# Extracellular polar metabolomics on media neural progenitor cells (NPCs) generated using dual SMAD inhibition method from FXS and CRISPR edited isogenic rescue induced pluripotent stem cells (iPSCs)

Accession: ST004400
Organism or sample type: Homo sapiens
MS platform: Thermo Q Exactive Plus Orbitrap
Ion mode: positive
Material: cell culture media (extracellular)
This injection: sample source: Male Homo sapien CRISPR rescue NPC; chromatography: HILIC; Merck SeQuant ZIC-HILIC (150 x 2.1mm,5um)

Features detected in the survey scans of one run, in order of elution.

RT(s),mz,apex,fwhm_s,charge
689,70.066,5.3e5,46,-
689,218.984,9.7e4,79,-
689,150.091,4.6e4,51,-
689,208.165,3.8e4,16,-
689,105.066,3.6e4,26,-
689,215.158,3.6e4,6,-
689,209.128,3.3e4,10,-
691,147.149,4.3e4,39,-
691,218.936,3.7e4,16,-
691,206.067,3.4e4,19,-
692,365.105,1.3e5,29,-
692,118.082,8.9e4,45,-
692,304.186,5.0e4,56,-
692,313.175,4.6e4,75,-
694,220.133,6.4e4,159,-
694,107.107,4.6e4,25,-
694,97.029,3.9e4,9,-
694,147.068,3.4e4,53,-
695,278.247,4.2e4,38,-
695,272.185,4.0e4,35,-
695,257.113,4.0e4,32,-
695,184.097,3.6e4,9,-
697,179.990,5.3e4,71,-
697,133.133,4.1e4,45,-
697,225.123,3.5e4,22,-
697,160.116,3.1e4,9,-
698,100.040,3.6e4,13,-
700,142.948,1.1e5,100,-
700,105.106,8.7e4,48,-
700,217.950,5.1e4,55,-
700,326.228,4.6e4,29,-
700,365.206,3.7e4,13,-
700,174.112,3.0e4,12,-
701,180.044,4.8e4,92,-
701,101.060,3.3e4,10,-
704,189.134,5.4e4,13,-
704,132.089,4.9e4,91,-
704,214.126,3.4e4,17,-
705,164.070,4.2e4,26,-
705,127.050,4.0e4,48,-
707,128.107,4.3e4,64,-
708,172.133,4.5e4,19,-
708,192.102,3.6e4,20,-
710,90.055,2.1e5,6,-
710,140.070,8.5e4,78,-
710,161.071,4.7e4,25,-
710,167.093,3.1e4,12,-
711,375.937,7.8e4,78,-
711,208.108,4.0e4,10,-
711,178.086,3.7e4,25,-
713,126.103,4.5e5,43,-
713,298.902,6.0e4,79,-
713,186.076,4.1e4,46,-
714,116.118,5.1e4,55,-
714,210.112,5.0e4,52,-
714,122.077,4.5e4,97,-
714,112.039,4.5e4,38,-
714,308.091,4.4e4,16,-
714,144.927,3.9e4,17,-
714,204.179,3.6e4,12,-
716,95.086,4.1e4,25,-
716,205.097,3.0e4,13,-
718,360.149,4.7e4,9,-
718,197.008,4.3e4,23,-
718,172.169,4.2e4,26,-
718,178.035,3.8e4,29,-
718,97.029,3.6e4,14,-
718,268.089,3.3e4,26,-
720,120.081,7.5e4,29,-
720,269.211,4.7e4,16,-
720,261.087,4.0e4,10,-
720,184.097,3.1e4,19,-
721,168.102,3.8e4,16,-
721,150.102,3.6e4,19,-
721,215.157,3.4e4,19,-
723,128.953,1.9e5,79,-
723,96.958,5.0e4,77,-
723,184.073,4.9e4,43,-
723,257.113,4.6e4,29,-
723,188.129,4.0e4,14,-
723,154.072,3.5e4,6,-
724,142.050,6.2e4,81,-
724,147.068,4.9e4,10,-
724,168.138,4.7e4,42,-
724,156.102,4.3e4,52,-
724,182.023,4.2e4,39,-
724,475.956,3.5e4,12,-
726,91.055,1.0e5,29,-
726,118.082,8.9e4,55,-
726,208.133,5.0e4,43,-
726,126.066,4.5e4,64,-
726,324.216,3.8e4,20,-
726,192.098,3.0e4,10,-
727,311.944,8.7e4,79,-
727,122.006,5.7e4,81,-
727,117.066,4.2e4,12,-
727,274.994,4.0e4,61,-
727,149.082,3.4e4,10,-
729,304.186,4.2e4,20,-
729,109.101,4.1e4,9,-
